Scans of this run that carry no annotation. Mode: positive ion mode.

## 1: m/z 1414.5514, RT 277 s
183.1480:88 184.1507:17 185.1647:59 197.1267:18 211.1432:78 213.1571:61 214.1628:14 226.1178:30 310.2105:100 311.2165:21 354.1801:46 395.3012:35 396.2194:12 396.3134:13 415.2560:14 423.2955:76 425.2432:13 453.2469:32 552.3122:57 553.3190:14 663.3887:20 666.3572:12 762.4401:14 862.4858:29 863.4719:14 893.5114:17 1143.6410:18 1308.9808:17 1361.0199:17 1361.2926:25 1361.5219:22 1361.7877:13 1362.0167:22 1362.2491:25 1362.7487:13 1414.5471:49

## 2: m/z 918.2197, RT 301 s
115.0876:15 120.0797:10 126.0564:8 136.0753:15 173.1274:8 183.1485:40 185.0911:11 198.1262:15 211.1439:48 226.1190:100 226.1564:10 227.1067:13 233.1250:9 243.1059:10 261.1204:8 309.1553:11 323.1705:17 325.1906:8 327.1705:8 339.1975:9 354.1767:17 397.2249:11 436.2557:15 453.2554:12 473.2400:9 480.3105:9 511.2879:13 523.3238:8 566.3323:14 578.2977:11 624.3698:14 629.3300:9 663.4036:9 698.3531:9 716.3496:9 905.4882:12

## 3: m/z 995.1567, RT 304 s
115.0841:23 120.0819:24 129.1019:16 136.0756:18 169.1324:16 183.1486:38 197.1275:19 198.1228:31 204.0913:13 211.1444:56 217.1342:17 226.1177:100 242.1478:14 245.1318:15 282.1756:13 309.1550:15 323.1687:30 327.1645:26 339.2055:16 340.1596:17 340.1845:19 354.1771:33 367.2381:13 387.1989:14 408.2627:15 425.2543:13 436.2487:23 437.2150:13 452.2848:13 453.2477:15 470.2452:14 500.2863:13 624.3619:21 697.3687:13 698.3455:13 716.3608:21

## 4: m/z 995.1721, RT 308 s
86.0961:8 101.0725:11 110.0700:8 115.0852:8 169.1328:21 183.1479:20 197.1269:26 198.1235:12 211.1438:31 217.1344:10 226.1187:100 227.1173:12 233.1265:18 245.1251:19 260.1060:9 266.1266:11 268.1278:10 268.1638:18 298.1777:10 323.1733:11 354.1751:11 382.2538:9 393.2766:8 422.2439:11 436.2540:17 440.2468:11 453.2447:13 480.3210:11 507.2279:10 511.2844:19 534.3170:9 567.3351:11 578.3073:11 598.3026:9 666.3615:12 716.3571:9

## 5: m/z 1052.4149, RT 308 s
110.0700:20 120.0784:17 136.0768:17 183.1500:66 197.1276:48 198.1209:17 203.1198:21 205.1210:23 211.1426:57 215.1330:20 226.1172:100 227.1240:15 228.1314:19 231.1149:19 282.1754:16 294.1807:16 298.1682:16 309.1595:22 323.1688:41 327.1673:26 354.1778:33 379.2271:16 410.2386:26 422.2350:20 436.2588:26 453.2459:27 470.2355:28 507.2235:18 511.2878:17 552.3135:18 598.2991:30 606.3536:16 624.3722:20 697.3704:29 862.4816:20 890.0237:16

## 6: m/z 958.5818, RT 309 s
86.0975:10 101.0710:16 120.0794:18 169.1331:19 171.1097:10 183.1475:40 197.1295:12 198.1207:24 211.1438:53 226.1170:100 226.1541:11 227.1171:11 245.1289:18 268.1632:10 277.1613:10 282.1783:13 309.1565:13 318.1389:16 323.1687:15 325.1909:10 340.1595:19 354.1749:22 356.1866:13 381.2445:11 408.2621:12 410.2380:11 422.2408:11 448.2254:10 566.3165:11 578.3192:12 624.3799:13 666.3552:11 677.4038:10 698.3574:10 716.3510:14 776.4630:13

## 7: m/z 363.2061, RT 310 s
183.0682:10 201.0783:9 219.0895:23 237.0998:100 238.1075:9 255.1119:16 363.2061:6

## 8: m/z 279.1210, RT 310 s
105.0301:4 110.9749:5 145.0154:5 149.0050:4 164.9323:4 179.0214:4 180.0545:5 183.0682:17 197.0226:5 201.0877:12 212.9278:4 219.0923:21 224.8927:4 236.0384:4 237.1014:100 238.1051:8 255.1092:5 261.1119:8 262.9245:4 279.1249:6

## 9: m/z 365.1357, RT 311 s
105.0076:7 115.0122:5 119.0871:6 134.9992:5 183.0694:11 183.0984:4 186.9721:5 219.0930:10 229.0705:4 237.1002:100 238.1048:11 241.0919:4 255.1101:24 261.1198:5 274.9718:5 287.1918:5 311.9813:5 363.1942:6

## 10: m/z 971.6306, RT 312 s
101.0675:13 155.1161:24 169.1337:37 183.1497:55 197.1287:51 198.1234:21 203.1201:54 211.1437:40 226.1178:100 226.1541:27 230.1124:13 231.1144:26 242.1848:16 252.1149:13 295.1767:13 305.1605:12 323.1709:32 324.2281:18 327.1673:25 339.1975:15 354.1766:54 436.2494:46 438.3081:24 440.2523:15 448.2322:17 452.2795:13 507.2210:15 508.2308:14 511.2858:25 565.3096:14 598.3026:16 624.3725:38 697.3647:19 723.4320:13 729.3973:17 922.4654:12

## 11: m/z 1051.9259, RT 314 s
110.0710:16 155.1171:43 169.1301:20 183.1475:100 197.1282:56 198.1227:40 203.1202:54 205.1191:19 211.1446:61 226.1182:97 226.1537:27 227.1239:21 231.1148:20 233.1281:18 309.1544:20 310.2080:21 323.1702:41 325.1851:20 327.1654:47 354.1779:29 396.2254:18 436.2591:37 437.2675:21 438.3034:25 440.2457:17 452.2855:20 453.2479:31 470.2446:26 507.2218:17 511.2892:17 572.3289:22 583.3229:16 598.2986:26 624.3726:36 785.4467:17 836.5303:16

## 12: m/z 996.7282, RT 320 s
136.0767:12 169.1311:19 183.1494:39 197.1296:25 200.1375:20 207.1142:14 211.1419:35 212.1094:12 212.1424:13 226.1191:100 227.1145:14 280.1598:13 309.1591:11 318.1396:12 323.1703:18 325.1907:14 327.1617:17 337.1493:19 339.1930:13 340.1730:20 342.1841:18 353.2539:13 354.1805:32 355.1841:21 381.2191:16 436.2522:34 437.2592:33 453.2568:20 459.2303:11 464.2219:13 465.2268:16 566.3187:11 606.3519:13 624.3706:16 625.3804:15 697.3764:16

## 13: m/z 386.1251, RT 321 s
84.9618:4 106.0667:4 108.0517:4 156.0114:5 169.9616:5 201.0804:6 202.0884:4 215.0879:8 229.1082:100 230.1138:56 231.1214:40 232.1318:10 233.8505:4 235.0498:4 258.9097:4 274.0363:4 305.1310:5 371.2045:5 386.1255:21

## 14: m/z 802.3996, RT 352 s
152.0704:4 220.0377:24 251.0881:4 335.1730:8 337.2730:100 337.3134:5 338.2745:22 374.9771:4 380.8354:6 415.0353:4 430.1133:7 444.9866:6 465.0626:5 466.1324:5 471.0673:7 484.4522:6 486.2972:6 488.4449:5 489.5333:6 497.9990:4 526.3350:6 531.0874:6 554.0694:6 556.3019:13 557.3216:6 568.2917:4 570.0895:5 587.3439:5 610.0509:4 622.0286:7 648.0295:4 675.0012:7 701.6507:4 705.8748:5 743.2658:4 783.1940:4

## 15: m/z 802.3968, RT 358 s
106.0662:5 121.1043:5 122.0586:4 134.0612:5 140.0710:10 152.0701:12 188.0924:9 220.0379:12 251.0448:5 276.0559:5 294.0764:7 319.2708:7 337.2745:100 338.2740:19 478.3031:4 538.2919:27 539.3062:10 556.3011:98 557.3067:28 558.3021:5 568.3082:5 586.3080:22 604.3232:10 605.3359:9 766.3905:9 784.3899:11 802.4002:7

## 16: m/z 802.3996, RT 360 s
109.0270:5 122.0579:11 123.1187:8 140.0688:16 141.0729:7 152.0721:20 202.0249:4 206.1011:8 220.0331:24 263.2426:6 282.0056:4 294.0718:9 337.2742:100 338.2808:14 339.2812:6 350.1440:7 355.0428:5 368.1528:8 478.2967:6 538.2912:31 545.9356:4 556.2998:68 557.3060:27 558.3108:7 568.2945:13 586.3128:17 587.3228:5 604.3179:8 622.0308:6 622.3243:7 672.7703:6 756.9931:5 766.3792:5 767.3782:4 784.3795:4 802.4035:8

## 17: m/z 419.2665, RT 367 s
211.1003:10 229.1120:22 247.1210:57 248.1223:5 265.1319:100 266.1368:13 283.1438:13

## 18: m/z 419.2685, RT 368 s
211.0999:13 229.1102:18 247.1207:57 248.1226:8 265.1320:100 266.1348:11 283.1417:18

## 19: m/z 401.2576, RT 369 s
211.1008:10 229.1109:18 247.0857:6 247.1223:52 249.1546:6 265.1306:100 266.1366:7 283.1428:17 327.1842:4

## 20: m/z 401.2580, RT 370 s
105.0334:5 112.9915:5 128.0007:5 129.9841:5 146.9976:6 151.0248:6 163.0686:5 177.0125:5 178.9951:6 189.0035:5 198.0509:4 201.0787:6 211.1002:21 214.1409:6 222.8966:5 229.1066:25 247.1211:75 248.1262:6 249.0369:5 249.1539:18 257.0449:6 265.1324:100 266.0770:6 266.1382:8 283.1433:31 289.1548:9 296.1960:5 307.9775:5 309.1799:12 327.1871:11 342.2361:5 345.1985:5 359.2497:9 381.3137:4 393.9724:4 399.3130:5

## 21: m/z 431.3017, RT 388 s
112.0282:22 121.0342:5 131.0009:37 149.0129:35 167.0227:55 183.1729:9 185.0341:7 203.1105:27 204.1142:5 212.1166:5 223.0487:100 224.0508:8 239.1324:15 257.1422:32 257.2088:9 258.1450:4 275.1515:90 276.1563:14 293.1617:41 294.1947:45 294.6971:6 313.1695:4 331.1794:85 332.1798:8 349.1893:78 350.1935:13

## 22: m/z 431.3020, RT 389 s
112.0281:25 131.0022:26 133.0029:5 149.0120:32 167.0229:54 168.0254:8 183.1682:11 184.1016:5 184.1812:5 185.0334:21 203.1108:25 212.1133:7 223.0489:100 227.0474:6 239.1312:13 257.1405:27 257.2110:12 275.1528:100 276.1543:34 283.1578:5 293.1644:62 294.1625:10 294.1953:42 294.6983:12 295.2027:7 311.1728:7 313.1645:7 314.1674:4 331.1772:48 332.1750:11 349.1905:70 350.1918:16 353.1837:7 367.2026:8 367.3024:4 405.2163:4

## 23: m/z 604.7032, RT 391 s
105.0338:7 149.0175:14 152.0228:8 152.0507:8 177.0064:6 203.1670:7 223.0440:8 239.1365:11 240.0819:7 257.1468:21 275.1543:100 275.2395:8 276.1534:12 277.1820:10 291.0647:7 291.2050:7 293.1640:27 302.2750:7 311.1649:7 313.1662:11 316.2536:8 328.1534:10 329.2112:9 337.1084:12 381.4354:8 389.2161:9 457.7135:7 458.2699:10 468.1180:8 468.2248:9 478.0790:7 487.1255:7 490.2511:7 500.6755:7 512.3280:7 569.4605:8

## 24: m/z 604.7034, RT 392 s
156.0425:12 157.0072:12 167.0260:16 176.8363:8 191.0212:12 205.9275:9 223.0476:21 239.1336:25 240.8929:11 255.0082:17 257.1454:51 257.2108:22 268.0414:10 275.1508:100 276.1539:26 284.1321:9 287.0383:14 291.1261:9 293.1662:44 294.1949:10 309.1389:12 314.1043:10 318.1857:11 319.1396:9 325.0815:9 328.1490:11 329.6682:10 331.1790:34 335.1954:9 337.1047:18 338.0057:10 347.1674:10 348.1123:13 349.1940:18 476.5382:10 512.2384:11

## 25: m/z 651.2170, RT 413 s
140.0675:7 193.0312:5 235.0061:8 273.0635:7 319.1975:6 337.1067:100 337.2025:12 338.1077:22 339.0957:5 339.1883:5 355.2090:10 373.2429:5 394.2370:6 405.1597:7 422.1949:5 437.4814:5 454.1092:5 465.9498:6 483.0009:6 512.2261:5 521.1078:6 527.4965:6 563.0010:5 598.0887:6

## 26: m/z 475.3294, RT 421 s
239.1320:13 257.1435:18 275.1523:100 276.1552:12 293.1624:45 294.1693:6 311.1753:6

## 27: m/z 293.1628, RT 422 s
239.1317:22 257.1404:36 258.1407:5 275.1537:100 276.1591:25 293.1626:57

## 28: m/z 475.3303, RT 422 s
239.1322:14 257.1427:18 275.1528:100 276.1573:10 293.1614:31 294.1656:5 457.3177:4

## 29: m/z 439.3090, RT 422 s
239.1304:17 240.1306:4 257.1423:16 275.1525:100 276.1590:10 293.1620:50 294.1646:5 311.1709:7

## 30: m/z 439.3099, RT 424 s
239.1299:14 257.1422:25 258.1463:5 275.1509:100 276.1609:8 293.1614:49 294.1655:5 311.1758:5

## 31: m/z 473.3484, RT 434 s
95.0876:5 112.0286:15 131.0022:22 149.0115:23 167.0229:27 185.0328:4 211.2043:6 217.1266:42 223.0480:62 226.1305:7 267.1661:15 268.1681:5 285.1730:22 285.2472:9 303.1837:100 304.1876:19 321.1976:18 322.2259:44 322.7288:17 359.2099:57 360.2098:5 377.2203:35 378.2276:8

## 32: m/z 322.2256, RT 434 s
95.0842:5 109.1037:11 112.0288:10 112.9890:6 131.0015:35 149.0117:38 167.0231:28 167.0677:5 185.0318:6 223.0503:28 229.2148:4 267.1615:37 285.1729:25 285.2424:8 286.1791:6 303.1846:100 304.1865:13 305.1877:7 307.1691:5

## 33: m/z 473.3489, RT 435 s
95.0836:11 109.0993:5 112.0262:10 121.0322:4 131.0034:17 149.0104:15 167.0223:36 185.0320:6 211.2011:6 217.1260:34 223.0487:66 224.0530:5 226.1333:6 267.1638:19 268.1626:5 285.1732:22 285.2416:8 303.1834:100 304.1878:16 321.1948:19 322.1925:4 322.2267:34 322.7277:14 323.2253:7 341.1970:7 359.2106:42 360.2183:6 377.2184:46 378.2248:8 473.3433:13

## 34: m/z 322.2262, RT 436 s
98.9763:7 109.1008:9 112.0263:9 123.1184:8 126.0958:4 129.1273:6 130.9998:6 134.9934:9 137.0126:7 149.0107:17 151.1135:5 167.0218:39 167.1332:4 169.0364:4 175.0689:6 175.1269:4 185.0321:6 193.2343:4 194.0054:5 194.1098:5 198.1314:4 223.0515:4 248.0963:4 259.1213:5 267.1610:27 269.1402:4 285.1741:31 285.2390:15 299.1300:7 303.1844:100 304.1902:18 320.2040:5

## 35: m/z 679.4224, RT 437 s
167.0217:4 267.1626:9 285.1773:20 286.1751:6 303.1833:100 304.1882:16 321.1940:22 323.2011:5 325.2304:4 341.2004:16 359.2105:37 360.2097:12 365.1326:11 375.2483:10 377.1716:11 377.2221:8 395.1921:5 446.3026:5 551.4010:8 569.4080:21 587.4127:6 622.0267:5

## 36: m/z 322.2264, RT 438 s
131.0009:26 145.0203:4 149.0126:15 149.0638:5 167.0219:26 174.9886:6 207.1015:4 223.0497:12 267.1608:13 285.1720:22 287.2474:4 301.1700:6 303.1831:100 304.1844:7

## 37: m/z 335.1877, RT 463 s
106.0351:9 123.1183:8 131.0039:14 132.9945:6 140.9828:21 143.0019:14 150.0608:28 153.9914:16 155.0011:14 155.0203:11 157.0177:8 161.0119:13 169.0135:7 170.9974:10 174.9891:17 178.9763:8 182.9902:9 187.0053:10 189.0081:13 199.0236:7 203.0141:10 205.0550:7 209.0052:12 211.0239:15 215.0377:8 225.0422:9 231.8755:6 261.1156:7 282.1023:9 285.0912:6 317.1793:80 318.1808:18 329.1155:12 331.1378:8 333.1481:11 335.1898:100

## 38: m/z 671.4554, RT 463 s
317.1800:64 318.1825:10 319.1925:16 334.1669:5 335.1882:100 336.1945:17 337.2046:49 338.2087:13 353.2000:7 355.2193:12 671.4581:5

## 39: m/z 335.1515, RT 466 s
91.0585:10 105.0305:15 122.9744:13 130.9987:14 132.9918:22 134.9971:12 140.9819:24 149.0070:13 149.0570:15 150.0624:17 153.9904:13 154.9794:13 157.0172:14 162.9703:10 163.0290:14 167.0318:14 169.0128:11 176.9861:17 179.0211:11 179.9756:12 182.9919:12 188.9887:13 189.0409:13 191.0008:19 203.0013:14 205.0179:11 211.0047:9 213.0000:14 225.0437:15 227.0501:9 277.0872:10 305.1841:10 317.1818:100 318.1830:19 331.1362:13 333.1518:16

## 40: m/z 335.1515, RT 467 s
110.9750:13 128.0606:7 128.9866:9 140.9850:25 142.9967:13 149.0598:27 150.0613:19 153.9940:7 154.9925:7 157.0225:10 167.0031:11 168.9923:15 169.0158:7 170.9949:12 172.9905:9 173.0465:8 174.9915:22 177.0180:9 185.0105:9 189.0017:14 192.9879:8 200.0334:9 209.0074:9 211.9657:10 217.0134:8 217.0563:12 219.0706:9 245.1083:7 279.1311:7 283.1157:7 305.1831:7 317.1793:100 318.1827:33 319.2076:8 331.1375:9 333.1741:17

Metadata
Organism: Homo sapiens
Acquired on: maXis
Study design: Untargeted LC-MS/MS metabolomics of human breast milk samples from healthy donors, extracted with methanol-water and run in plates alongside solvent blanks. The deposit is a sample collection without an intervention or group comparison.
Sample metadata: method: positive ESI, C18 RP-UPLC, maXis Impact, 5 uL injection; clinical group: healthy; extract: methanol-water (4:1); material: breast milk
Accession: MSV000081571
